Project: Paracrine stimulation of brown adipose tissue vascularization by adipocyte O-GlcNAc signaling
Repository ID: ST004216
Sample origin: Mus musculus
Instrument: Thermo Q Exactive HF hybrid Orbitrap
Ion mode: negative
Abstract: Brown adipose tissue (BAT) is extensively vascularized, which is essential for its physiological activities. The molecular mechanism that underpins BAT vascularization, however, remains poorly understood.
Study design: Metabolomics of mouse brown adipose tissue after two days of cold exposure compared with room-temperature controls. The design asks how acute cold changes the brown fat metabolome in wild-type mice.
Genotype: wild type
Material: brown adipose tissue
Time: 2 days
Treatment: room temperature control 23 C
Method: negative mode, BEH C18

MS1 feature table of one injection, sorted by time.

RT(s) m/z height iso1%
577 141.3357 6.8e4 -
577 141.0866 6.7e4 -
577 1019.6130 5.8e4 47
577 523.4661 5.7e4 -
577 555.3196 4.3e4 47
577 565.2450 4.1e4 -
577 468.3333 3.6e4 -
577 499.5220 3.5e4 -
577 581.3203 2.7e4 -
577 125.3224 2.6e4 -
577 339.6219 2.0e4 -
577 652.3267 1.9e4 -
577 339.6262 1.8e4 -
577 93.0345 1.3e4 -
577 805.5723 1.2e4 -
577 557.3635 1.8e5 31
577 568.2662 9.8e4 36
577 447.2517 4.6e4 -
577 1025.5659 3.8e4 -
577 476.9854 3.0e4 -
577 302.9869 2.7e4 -
577 212.9792 2.0e4 -
577 343.9947 1.9e4 -
577 325.2385 1.6e4 -
577 589.3054 1.5e4 -
578 544.2647 2.0e5 23
578 119.0715 1.4e5 -
578 325.2746 5.0e4 -
578 119.0728 3.8e4 -
578 119.3223 3.5e4 -
578 409.3073 2.9e4 -
578 769.5054 2.1e4 -
578 151.0262 1.3e4 -
578 267.1962 1.3e4 -
579 828.5782 2.1e5 -
579 299.2014 9.8e4 -
579 367.2313 9.6e4 27
579 415.2257 5.6e4 -
579 355.1947 2.1e4 -
579 530.3251 1.4e4 -
